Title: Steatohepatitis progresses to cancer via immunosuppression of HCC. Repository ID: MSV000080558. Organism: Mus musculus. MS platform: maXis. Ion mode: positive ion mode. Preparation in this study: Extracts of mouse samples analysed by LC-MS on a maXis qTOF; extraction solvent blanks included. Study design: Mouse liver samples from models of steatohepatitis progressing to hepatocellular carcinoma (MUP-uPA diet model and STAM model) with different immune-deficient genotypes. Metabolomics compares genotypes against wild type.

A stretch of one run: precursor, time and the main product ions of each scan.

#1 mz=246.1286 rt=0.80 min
[246.1282, 100.0]
[86.0979, 34.2]
[232.1232, 21.1]
[233.1298, 19.6]
[228.1374, 18.5]
[200.0880, 18.2]
[224.1532, 17.5]
[230.1415, 14.9]
[116.9823, 14.2]
[225.1025, 14.2]

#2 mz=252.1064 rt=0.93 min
[136.0625, 100.0]
[204.9451, 20.1]
[180.0302, 16.9]
[204.9756, 15.5]
[182.0826, 15.1]
[198.0759, 15.1]
[139.0570, 12.7]
[150.0925, 12.0]
[100.0737, 10.6]
[132.0445, 10.6]

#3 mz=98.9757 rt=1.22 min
[98.9756, 100.0]
[98.0620, 9.2]

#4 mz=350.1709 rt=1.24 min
[305.1158, 100.0]
[307.1242, 29.7]
[311.1883, 27.3]
[176.0697, 26.8]
[284.0515, 26.8]
[166.0803, 23.4]
[348.1599, 22.5]
[132.0759, 20.6]
[172.9960, 20.6]
[339.1027, 17.2]

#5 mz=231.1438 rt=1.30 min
[231.1423, 100.0]
[114.0657, 48.6]
[161.0060, 14.4]
[86.0984, 10.1]
[86.0612, 9.1]
[214.1485, 8.4]
[205.0410, 8.2]
[97.9685, 7.9]
[134.0855, 7.9]
[186.1648, 7.9]

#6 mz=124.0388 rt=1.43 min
[124.0373, 100.0]
[95.0597, 6.2]

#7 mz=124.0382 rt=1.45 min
[124.0399, 100.0]
[84.9576, 4.4]

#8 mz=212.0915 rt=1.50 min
[212.0893, 100.0]
[112.0400, 19.6]
[194.0975, 14.9]
[133.0355, 14.2]
[191.9701, 14.2]
[207.9856, 12.8]
[190.0020, 12.5]
[196.1040, 11.7]
[176.0299, 10.7]
[197.0384, 10.7]

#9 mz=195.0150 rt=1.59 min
[173.9846, 100.0]
[155.9748, 59.9]
[114.0680, 18.7]
[135.0446, 17.8]
[171.9913, 17.6]
[132.9585, 12.5]
[191.9942, 11.9]
[101.0506, 10.6]
[126.0542, 10.4]
[190.0043, 9.6]

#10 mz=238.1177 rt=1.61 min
[238.1166, 100.0]
[123.0532, 35.8]
[220.1201, 28.0]
[84.0828, 25.9]
[175.1188, 25.9]
[135.0819, 20.2]
[149.0064, 19.8]
[213.7741, 18.1]
[155.9216, 16.9]
[195.0187, 16.9]

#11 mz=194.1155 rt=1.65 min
[194.1150, 100.0]
[135.0444, 28.3]
[171.9912, 16.4]
[164.9876, 13.2]
[120.0838, 12.0]
[175.1204, 8.0]
[185.1595, 7.6]
[171.0423, 6.7]
[138.0265, 6.5]
[84.0815, 6.1]

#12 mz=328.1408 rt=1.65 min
[310.1253, 100.0]
[328.1450, 59.9]
[326.1464, 51.2]
[136.0603, 43.6]
[326.2014, 38.0]
[317.1379, 30.0]
[264.1279, 24.7]
[244.1026, 24.0]
[311.1287, 23.0]
[280.1018, 22.6]
